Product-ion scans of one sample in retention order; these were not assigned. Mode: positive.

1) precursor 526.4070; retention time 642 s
(89.059; 45)
(97.104; 10)
(99.117; 13)
(133.087; 100)
(141.162; 13)
(145.124; 10)
(177.112; 49)
(183.212; 12)
(187.111; 8)
(221.142; 20)
(236.162; 11)
(247.064; 20)
(248.062; 32)
(249.114; 20)
(281.153; 13)
(284.176; 10)
(295.134; 9)
(296.142; 11)
(301.220; 12)
(327.206; 23)
(328.261; 11)
(344.244; 11)
(362.243; 11)
(370.265; 11)
(385.181; 18)
(390.233; 11)
(396.194; 10)
(428.223; 14)
(431.333; 9)
(445.230; 9)
(454.413; 11)
(485.326; 10)
(487.260; 9)
(509.420; 15)
(512.744; 12)

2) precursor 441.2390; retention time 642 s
(123.044; 5)
(124.050; 6)
(137.058; 15)
(210.087; 4)
(272.068; 5)
(273.078; 100)
(274.080; 10)

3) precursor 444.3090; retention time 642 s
(87.044; 39)
(89.063; 57)
(93.069; 35)
(98.025; 35)
(99.082; 65)
(117.089; 100)
(118.042; 35)
(131.079; 41)
(138.987; 43)
(152.063; 53)
(154.069; 35)
(176.154; 80)
(177.023; 39)
(196.117; 55)
(210.086; 47)
(211.153; 47)
(245.154; 63)
(272.215; 80)
(273.138; 37)
(275.076; 55)
(295.220; 43)
(301.226; 73)
(312.299; 39)
(322.271; 43)
(359.223; 49)
(371.145; 55)
(381.205; 37)
(385.186; 69)
(394.253; 45)
(399.203; 49)
(404.277; 37)
(405.121; 37)
(426.417; 84)
(427.304; 37)
(428.269; 43)
(436.972; 69)

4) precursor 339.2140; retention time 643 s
(83.087; 5)
(130.068; 38)
(132.083; 9)
(158.060; 100)
(175.090; 45)
(176.084; 5)
(212.150; 13)
(240.139; 29)
(257.003; 6)
(257.167; 92)
(258.158; 5)
(299.162; 6)
(322.178; 7)
(323.174; 7)

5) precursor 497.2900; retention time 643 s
(106.068; 88)
(119.096; 42)
(120.080; 61)
(123.121; 54)
(125.097; 41)
(157.119; 42)
(197.139; 78)
(198.061; 73)
(227.102; 61)
(228.155; 61)
(228.223; 68)
(233.178; 66)
(299.213; 56)
(301.225; 42)
(304.091; 63)
(305.098; 42)
(326.155; 58)
(345.247; 92)
(352.137; 66)
(366.260; 46)
(371.178; 47)
(371.224; 85)
(377.182; 46)
(403.250; 46)
(427.788; 41)
(438.337; 42)
(446.257; 53)
(457.218; 66)
(467.309; 64)
(467.804; 100)
(475.278; 80)

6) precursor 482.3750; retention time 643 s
(89.055; 59)
(89.063; 100)
(101.066; 23)
(109.102; 35)
(114.101; 41)
(115.042; 64)
(128.066; 39)
(129.079; 26)
(133.086; 58)
(133.096; 27)
(136.083; 41)
(173.100; 30)
(177.086; 23)
(177.107; 25)
(180.171; 24)
(182.154; 93)
(198.107; 25)
(205.078; 23)
(210.143; 48)
(210.153; 77)
(236.231; 42)
(237.226; 31)
(252.179; 37)
(256.222; 31)
(304.186; 25)
(335.085; 24)
(336.330; 25)
(336.341; 34)
(354.341; 46)
(385.184; 64)
(405.326; 35)
(431.257; 56)
(441.272; 28)
(442.803; 28)
(443.275; 59)
(455.228; 24)

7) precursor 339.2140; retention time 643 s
(130.063; 24)
(130.073; 10)
(158.057; 30)
(158.065; 60)
(159.060; 14)
(160.077; 5)
(175.088; 57)
(217.142; 6)
(228.235; 5)
(240.107; 7)
(240.137; 12)
(257.165; 100)
(258.176; 9)
(270.137; 6)
(279.221; 15)
(298.277; 5)
(322.177; 9)
(322.216; 6)
(323.209; 6)
(339.219; 7)

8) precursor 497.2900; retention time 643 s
(83.087; 39)
(89.064; 41)
(112.106; 32)
(117.095; 32)
(142.155; 28)
(144.079; 32)
(149.027; 30)
(153.130; 26)
(169.092; 25)
(175.136; 25)
(204.143; 27)
(218.185; 29)
(243.066; 25)
(257.216; 29)
(267.234; 31)
(291.244; 27)
(297.247; 26)
(300.177; 28)
(329.152; 49)
(335.228; 27)
(363.380; 100)
(411.244; 37)
(437.293; 27)
(446.267; 62)
(446.294; 43)
(446.759; 28)
(446.771; 52)
(457.243; 43)
(475.299; 60)
(475.785; 31)
(475.806; 30)
(479.276; 30)
(479.300; 42)
(480.387; 31)
(481.307; 40)

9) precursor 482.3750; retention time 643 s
(85.103; 10)
(89.058; 26)
(90.057; 9)
(100.109; 9)
(102.068; 15)
(128.080; 23)
(133.086; 100)
(152.001; 9)
(167.121; 8)
(173.011; 8)
(177.112; 9)
(179.117; 12)
(183.037; 13)
(210.146; 39)
(210.155; 11)
(221.078; 8)
(236.252; 10)
(237.222; 10)
(239.152; 12)
(255.230; 11)
(255.243; 9)
(269.156; 9)
(271.166; 9)
(283.181; 16)
(313.191; 14)
(317.132; 13)
(337.344; 11)
(346.276; 8)
(354.339; 11)
(369.290; 14)
(381.214; 13)
(395.063; 8)
(400.197; 18)
(401.205; 10)
(401.834; 8)
(407.257; 8)

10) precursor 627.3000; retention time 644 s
(112.115; 41)
(252.029; 38)
(263.159; 32)
(275.161; 30)
(345.246; 56)
(371.226; 100)
(389.035; 45)
(405.213; 39)
(428.810; 30)
(454.240; 35)
(490.331; 38)
(492.803; 34)
(511.948; 32)
(542.213; 47)
(543.294; 35)
(563.350; 45)
(564.922; 30)
(569.273; 31)
(586.323; 30)
(587.266; 32)
(597.372; 34)
(604.696; 31)
(608.659; 51)
(609.356; 38)
(610.355; 30)
(613.346; 32)
(619.442; 77)

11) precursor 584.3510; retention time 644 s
(89.060; 8)
(121.110; 7)
(135.088; 6)
(209.223; 9)
(227.193; 6)
(231.163; 9)
(255.237; 9)
(280.137; 6)
(292.131; 8)
(296.114; 9)
(305.103; 19)
(306.104; 14)
(306.255; 20)
(307.106; 7)
(307.124; 8)
(371.232; 6)
(411.301; 7)
(427.192; 7)
(447.273; 6)
(490.205; 6)
(507.305; 6)
(533.324; 7)
(534.988; 7)
(536.177; 10)
(548.421; 7)
(550.429; 6)
(551.073; 7)
(554.405; 9)
(567.449; 6)
(568.375; 6)
(577.740; 6)
(579.889; 15)
(584.350; 100)

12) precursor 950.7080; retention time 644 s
(115.074; 4)
(117.089; 21)
(117.097; 16)
(175.132; 22)
(175.142; 14)
(231.168; 8)
(233.176; 19)
(273.111; 4)
(291.220; 17)
(309.282; 5)
(320.372; 5)
(349.256; 13)
(350.271; 4)
(465.333; 16)
(469.352; 4)
(505.084; 4)
(511.068; 4)
(515.405; 4)
(523.394; 6)
(612.159; 5)
(628.447; 8)
(678.783; 5)
(736.540; 5)
(738.966; 4)
(747.041; 4)
(808.146; 8)
(852.544; 5)
(875.527; 4)
(875.654; 4)
(884.094; 4)
(927.488; 8)
(933.555; 8)
(933.667; 10)
(935.089; 4)
(935.306; 16)
(950.697; 100)

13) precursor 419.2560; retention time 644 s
(97.104; 14)
(105.068; 11)
(109.064; 83)
(110.074; 13)
(111.075; 12)
(113.059; 12)
(113.095; 14)
(127.076; 12)
(127.080; 31)
(131.051; 10)
(141.091; 99)
(142.098; 29)
(149.020; 11)
(159.038; 13)
(159.057; 17)
(187.034; 12)
(187.043; 44)
(187.052; 37)
(188.049; 12)
(201.166; 23)
(201.177; 11)
(237.142; 11)
(247.143; 10)
(319.143; 13)
(327.236; 14)
(337.044; 11)
(337.216; 17)
(360.269; 11)
(374.240; 14)
(387.258; 100)
(387.274; 16)
(388.256; 18)
(388.269; 12)
(401.328; 18)
(402.217; 20)
(402.323; 12)

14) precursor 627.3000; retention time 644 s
(71.089; 94)
(143.078; 72)
(145.049; 53)
(149.017; 51)
(159.136; 51)
(176.150; 86)
(203.093; 49)
(210.083; 96)
(235.166; 72)
(243.154; 55)
(268.161; 51)
(270.150; 72)
(278.230; 61)
(329.161; 98)
(341.192; 78)
(346.322; 82)
(360.291; 100)
(363.785; 61)
(451.325; 74)
(475.119; 78)
(478.456; 53)
(496.350; 98)
(516.446; 55)
(542.186; 98)
(552.390; 88)
(564.347; 69)
(594.590; 59)
(601.824; 82)
(609.334; 55)
(610.442; 72)
(613.406; 86)

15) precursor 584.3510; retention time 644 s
(85.101; 6)
(89.067; 6)
(126.092; 4)
(144.087; 8)
(177.110; 6)
(227.202; 5)
(233.191; 7)
(235.149; 5)
(247.059; 5)
(283.182; 6)
(305.093; 8)
(305.104; 24)
(306.099; 8)
(339.254; 7)
(385.178; 5)
(413.134; 9)
(417.183; 6)
(429.323; 6)
(435.708; 8)
(439.287; 5)
(502.426; 4)
(503.110; 6)
(510.428; 5)
(528.097; 5)
(530.627; 5)
(543.278; 7)
(548.373; 6)
(553.896; 6)
(584.349; 100)

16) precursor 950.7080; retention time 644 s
(59.047; 5)
(101.100; 7)
(103.078; 11)
(117.090; 21)
(117.099; 6)
(159.130; 4)
(161.108; 5)
(175.127; 6)
(175.139; 4)
(233.166; 7)
(233.182; 8)
(291.217; 4)
(291.231; 4)
(331.247; 4)
(349.256; 7)
(349.268; 18)
(374.281; 4)
(451.338; 8)
(465.344; 4)
(469.324; 4)
(534.131; 6)
(547.153; 5)
(646.273; 4)
(776.370; 4)
(779.861; 4)
(799.718; 4)
(819.674; 8)
(836.269; 4)
(870.422; 4)
(915.157; 6)
(915.521; 7)
(928.562; 6)
(934.678; 16)
(942.693; 4)
(946.457; 6)
(950.708; 100)

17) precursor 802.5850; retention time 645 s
(99.084; 10)
(157.125; 73)
(157.133; 20)
(158.131; 15)
(215.165; 9)
(230.149; 6)
(250.113; 5)
(273.199; 9)
(334.055; 6)
(365.045; 5)
(378.268; 7)
(412.750; 8)
(429.270; 6)
(441.280; 12)
(447.264; 8)
(457.220; 7)
(495.244; 6)
(524.313; 6)
(583.054; 6)
(599.062; 6)
(622.407; 5)
(659.446; 10)
(664.383; 5)
(687.060; 6)
(723.456; 5)
(735.395; 7)
(746.963; 5)
(754.645; 6)
(756.435; 5)
(768.441; 5)
(784.541; 6)
(793.589; 6)
(802.595; 100)

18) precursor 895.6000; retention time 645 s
(169.109; 2)
(278.120; 1)
(349.258; 1)
(403.099; 1)
(431.280; 1)
(474.297; 1)
(509.246; 1)
(534.284; 1)
(547.359; 1)
(550.076; 1)
(557.313; 1)
(582.194; 1)
(587.322; 1)
(618.797; 2)
(629.408; 1)
(637.203; 1)
(639.309; 2)
(641.213; 1)
(641.313; 2)
(680.449; 1)
(689.273; 1)
(729.050; 1)
(732.260; 1)
(784.672; 2)
(797.185; 2)
(813.954; 2)
(828.807; 1)
(834.568; 3)
(838.519; 1)
(838.879; 4)
(849.427; 1)
(877.947; 1)
(878.515; 1)
(880.395; 1)
(883.247; 2)
(895.595; 100)

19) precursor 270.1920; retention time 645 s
(85.059; 7)
(93.061; 11)
(95.081; 17)
(97.067; 7)
(111.042; 11)
(111.082; 15)
(113.062; 20)
(122.089; 8)
(145.105; 31)
(149.116; 7)
(149.911; 8)
(156.019; 9)
(160.091; 9)
(169.978; 9)
(170.092; 7)
(171.105; 100)
(172.075; 8)
(172.104; 7)
(173.101; 27)
(173.128; 8)
(184.108; 21)
(184.119; 7)
(186.123; 14)
(186.191; 7)
(198.125; 19)
(200.146; 19)
(213.103; 7)
(213.145; 17)
(213.156; 50)
(225.067; 7)
(227.087; 9)
(227.157; 9)
(228.231; 12)
(229.165; 14)
(241.176; 7)
(254.188; 17)

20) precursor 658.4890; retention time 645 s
(87.048; 25)
(89.060; 66)
(114.102; 33)
(117.089; 23)
(133.082; 67)
(133.088; 86)
(134.089; 18)
(177.109; 52)
(177.120; 48)
(207.071; 22)
(207.079; 39)
(221.139; 100)
(265.165; 32)
(267.156; 15)
(315.285; 19)
(402.704; 19)
(426.348; 15)
(433.229; 18)
(459.277; 21)
(459.292; 25)
(465.292; 15)
(512.243; 15)
(525.284; 15)
(531.254; 15)
(553.430; 22)
(560.427; 22)
(576.950; 15)
(580.837; 24)
(600.277; 15)
(607.416; 63)
(608.275; 23)
(625.880; 18)
(641.344; 16)
(641.484; 36)
(642.477; 23)
(642.508; 19)

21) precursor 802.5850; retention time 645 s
(57.033; 11)
(117.089; 7)
(117.095; 14)
(157.123; 100)
(158.127; 19)
(215.170; 21)
(217.185; 6)
(265.150; 6)
(273.205; 10)
(331.264; 6)
(389.261; 10)
(457.275; 8)
(470.991; 6)
(471.177; 8)
(514.358; 9)
(528.664; 9)
(553.396; 20)
(568.160; 7)
(569.058; 6)
(570.883; 7)
(614.357; 7)
(659.214; 6)
(689.026; 8)
(716.405; 7)
(721.257; 7)
(734.383; 22)
(739.399; 7)
(749.323; 6)
(756.318; 14)
(768.983; 17)
(785.392; 7)
(786.208; 7)
(786.553; 12)
(802.585; 60)

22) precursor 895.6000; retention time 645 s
(133.082; 1)
(134.091; 1)
(175.131; 2)
(261.149; 2)
(314.288; 1)
(367.211; 1)
(395.172; 1)
(410.404; 2)
(429.804; 2)
(483.219; 2)
(513.436; 2)
(556.271; 2)
(562.869; 1)
(583.176; 2)
(614.995; 1)
(725.398; 3)
(729.816; 2)
(744.408; 2)
(761.396; 1)
(791.477; 2)
(803.890; 1)
(815.494; 2)
(816.508; 2)
(828.400; 1)
(836.964; 2)
(850.428; 1)
(853.580; 3)
(869.998; 1)
(878.489; 4)
(879.334; 2)
(881.464; 1)
(888.329; 2)
(895.595; 100)

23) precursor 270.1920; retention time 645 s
(83.050; 19)
(125.993; 20)
(131.084; 26)
(133.878; 19)
(155.087; 37)
(158.091; 13)
(158.096; 14)
(168.077; 18)
(171.082; 30)
(171.093; 14)
(171.104; 73)
(171.134; 34)
(172.118; 40)
(184.087; 28)
(184.112; 100)
(185.106; 17)
(186.136; 16)
(187.060; 16)
(189.070; 19)
(196.118; 15)
(198.128; 14)
(199.132; 31)
(199.144; 20)
(200.108; 17)
(212.143; 78)
(213.157; 14)
(214.124; 13)
(224.127; 23)
(226.155; 14)
(227.079; 24)
(228.085; 14)
(234.074; 14)
(255.085; 15)
(255.112; 16)
(256.124; 23)
(268.198; 14)

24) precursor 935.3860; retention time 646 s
(118.098; 1)
(453.185; 1)
(504.339; 1)
(607.793; 1)
(711.310; 1)
(747.370; 1)
(763.789; 1)
(809.988; 1)
(814.974; 1)
(839.878; 1)
(841.362; 1)
(894.301; 1)
(903.883; 1)
(913.078; 1)
(935.381; 100)

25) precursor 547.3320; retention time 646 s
(100.114; 74)
(140.050; 31)
(280.100; 46)
(293.179; 31)
(295.203; 33)
(301.224; 48)
(304.186; 42)
(318.678; 60)
(326.161; 62)
(351.249; 56)
(370.297; 36)
(379.166; 100)
(394.190; 54)
(406.232; 32)
(418.140; 32)
(419.181; 39)
(427.273; 35)
(443.174; 33)
(449.317; 32)
(465.327; 36)
(466.262; 56)
(468.508; 46)
(474.800; 37)
(490.836; 35)
(503.324; 40)
(511.338; 80)
(511.499; 54)
(511.834; 55)
(519.465; 85)
(533.307; 39)
(537.199; 50)

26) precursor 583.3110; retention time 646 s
(96.090; 11)
(115.073; 6)
(116.079; 5)
(133.091; 17)
(205.056; 6)
(221.053; 5)
(226.131; 5)
(233.200; 5)
(247.053; 24)
(252.092; 9)
(301.210; 5)
(305.098; 100)
(305.117; 18)
(306.101; 14)
(367.208; 6)
(385.173; 5)
(385.200; 8)
(411.224; 6)
(445.153; 9)
(472.271; 5)
(494.336; 5)
(522.959; 7)
(535.219; 5)
(543.308; 5)
(543.373; 5)
(547.370; 5)
(565.786; 10)
(573.283; 5)
(583.310; 32)

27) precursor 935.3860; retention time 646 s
(404.336; 1)
(539.227; 1)
(539.807; 1)
(676.718; 1)
(754.823; 2)
(755.861; 1)
(766.302; 1)
(810.236; 1)
(840.333; 1)
(890.057; 1)
(892.879; 1)
(935.377; 100)

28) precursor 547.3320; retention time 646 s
(112.112; 31)
(159.128; 20)
(164.114; 41)
(190.167; 44)
(192.108; 20)
(222.085; 21)
(223.152; 47)
(229.023; 20)
(238.092; 51)
(240.036; 21)
(267.122; 52)
(267.155; 21)
(320.213; 22)
(324.154; 25)
(334.304; 19)
(372.087; 20)
(379.166; 56)
(406.266; 22)
(425.169; 62)
(432.249; 20)
(462.185; 19)
(462.266; 25)
(465.172; 45)
(487.950; 21)
(498.296; 25)
(511.317; 34)
(511.337; 100)
(515.216; 33)
(516.214; 32)
(534.823; 21)
(535.358; 42)

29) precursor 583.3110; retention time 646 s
(89.061; 6)
(114.074; 6)
(133.088; 6)
(215.145; 5)
(217.106; 4)
(246.192; 6)
(305.100; 100)
(305.121; 13)
(306.105; 5)
(306.114; 6)
(409.677; 7)
(466.751; 4)
(474.776; 4)
(496.346; 9)
(531.842; 14)

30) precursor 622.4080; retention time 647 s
(99.083; 6)
(157.087; 8)
(194.083; 7)
(215.142; 9)
(279.125; 6)
(300.239; 5)
(351.031; 5)
(400.670; 8)
(407.160; 5)
(418.149; 5)
(426.969; 5)
(435.223; 5)
(453.318; 7)
(457.203; 5)
(524.325; 5)
(535.268; 7)
(565.189; 5)
(581.228; 7)
(581.356; 5)
(584.505; 10)
(592.842; 6)
(602.100; 6)
(605.359; 11)
(605.408; 8)
(607.400; 7)
(610.793; 5)
(622.411; 100)

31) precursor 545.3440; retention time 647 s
(89.060; 51)
(146.092; 56)
(147.091; 43)
(149.136; 53)
(164.088; 69)
(185.123; 42)
(235.179; 40)
(317.224; 49)
(319.230; 36)
(363.166; 47)
(363.241; 44)
(375.353; 36)
(378.947; 92)
(381.165; 51)
(385.181; 71)
(391.333; 100)
(429.189; 46)
(445.367; 36)
(459.170; 43)
(461.357; 36)
(486.462; 38)
(501.389; 57)
(505.332; 38)

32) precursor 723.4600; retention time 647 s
(118.066; 2)
(159.142; 2)
(184.071; 2)
(238.174; 2)
(279.204; 7)
(283.119; 2)
(295.085; 2)
(322.132; 2)
(343.218; 3)
(375.296; 3)
(383.136; 3)
(385.183; 2)
(390.225; 3)
(395.357; 2)
(413.715; 4)
(446.372; 5)
(473.823; 3)
(486.361; 2)
(488.275; 2)
(495.196; 6)
(541.854; 2)
(581.213; 2)
(605.294; 2)
(614.139; 2)
(617.411; 2)
(658.810; 2)
(666.315; 2)
(687.356; 3)
(689.279; 2)
(694.366; 3)
(702.354; 3)
(706.346; 2)
(720.841; 2)
(723.465; 100)

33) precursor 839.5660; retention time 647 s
(101.066; 3)
(105.040; 1)
(208.144; 2)
(239.101; 1)
(385.176; 2)
(386.187; 1)
(401.161; 1)
(468.312; 1)
(473.355; 1)
(477.281; 1)
(516.712; 1)
(517.564; 1)
(619.182; 1)
(623.619; 1)
(648.413; 1)
(649.367; 1)
(702.404; 1)
(720.087; 2)
(749.658; 2)
(757.331; 1)
(758.373; 2)
(759.301; 5)
(759.338; 12)
(759.532; 2)
(769.645; 1)
(777.340; 4)
(782.370; 1)
(799.316; 1)
(805.504; 4)
(816.013; 2)
(817.914; 1)
(820.653; 2)
(822.534; 2)
(823.466; 2)
(823.533; 2)
(839.570; 100)

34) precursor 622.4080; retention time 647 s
(129.059; 57)
(133.088; 62)
(185.082; 55)
(245.183; 50)
(270.167; 100)
(283.266; 53)
(287.190; 48)
(290.178; 74)
(291.188; 45)
(293.180; 71)
(309.193; 50)
(338.348; 53)
(347.745; 64)
(384.307; 47)
(401.180; 62)
(407.279; 60)
(413.228; 60)
(453.414; 45)
(489.319; 84)
(493.245; 53)
(508.377; 43)
(535.245; 64)
(540.782; 69)
(561.259; 98)
(564.341; 45)
(588.170; 79)
(605.324; 67)
(606.312; 72)
(606.375; 60)

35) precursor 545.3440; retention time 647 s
(113.062; 62)
(131.078; 70)
(201.045; 52)
(221.139; 45)
(277.220; 48)
(321.189; 52)
(321.255; 53)
(332.241; 64)
(337.091; 59)
(341.060; 42)
(381.154; 78)
(386.177; 59)
(402.046; 78)
(407.268; 44)
(420.247; 59)
(441.214; 52)
(446.287; 44)
(473.251; 53)
(487.352; 50)
(487.371; 100)
(492.586; 44)
(505.304; 78)
(509.313; 47)
(509.333; 45)
(523.324; 83)

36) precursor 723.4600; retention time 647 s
(100.115; 6)
(115.079; 4)
(116.089; 6)
(207.065; 8)
(251.054; 5)
(265.115; 4)
(340.204; 4)
(385.186; 9)
(386.191; 4)
(388.279; 5)
(400.224; 9)
(426.208; 4)
(430.281; 4)
(443.140; 7)
(463.101; 4)
(470.805; 4)
(479.275; 8)
(485.216; 4)
(510.319; 4)
(555.345; 7)
(573.550; 4)
(589.099; 5)
(592.286; 7)
(601.308; 4)
(606.379; 4)
(611.319; 8)
(625.313; 8)
(664.541; 5)
(683.366; 7)
(700.434; 4)
(702.730; 4)
(723.451; 100)

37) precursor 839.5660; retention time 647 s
(157.050; 2)
(188.101; 3)
(322.149; 4)
(385.176; 2)
(386.197; 2)
(431.194; 2)
(434.960; 4)
(480.347; 2)
(516.330; 1)
(517.294; 2)
(560.851; 2)
(577.995; 1)
(590.238; 2)
(601.722; 2)
(606.312; 1)
(618.379; 1)
(639.476; 2)
(658.250; 1)
(669.250; 2)
(694.419; 2)
(696.016; 2)
(758.329; 4)
(759.316; 10)
(759.343; 9)
(772.435; 2)
(777.338; 4)
(793.472; 1)
(797.443; 2)
(823.003; 2)
(828.844; 1)
(839.568; 100)

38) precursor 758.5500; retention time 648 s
(101.095; 18)
(115.075; 14)
(123.120; 12)
(140.006; 11)
(149.033; 19)
(157.120; 100)
(157.130; 66)
(159.150; 22)
(215.164; 40)
(233.174; 15)
(273.214; 44)
(278.198; 13)
(309.706; 12)
(330.056; 10)
(351.214; 13)
(369.798; 11)
(437.203; 12)
(527.385; 10)
(541.272; 16)
(578.269; 11)
(616.367; 16)
(617.409; 16)
(634.027; 10)
(676.186; 10)
(676.956; 9)
(694.632; 10)
(715.384; 12)
(721.489; 11)
(755.418; 19)
(758.560; 40)

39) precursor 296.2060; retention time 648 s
(79.058; 10)
(81.076; 5)
(83.092; 5)
(85.107; 6)
(88.076; 9)
(107.095; 5)
(119.090; 9)
(198.132; 6)
(238.156; 5)
(239.128; 14)
(239.136; 4)
(251.158; 9)
(254.184; 4)
(256.268; 100)
(274.994; 5)
(277.088; 5)

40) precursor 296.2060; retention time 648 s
(88.075; 9)
(256.267; 100)
(296.203; 5)

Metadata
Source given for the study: cover crops
Preparation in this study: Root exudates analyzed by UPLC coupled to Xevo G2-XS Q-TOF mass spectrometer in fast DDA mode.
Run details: material: root exudate
Title: CoverCrop RootExudates LCMS/MS DDA
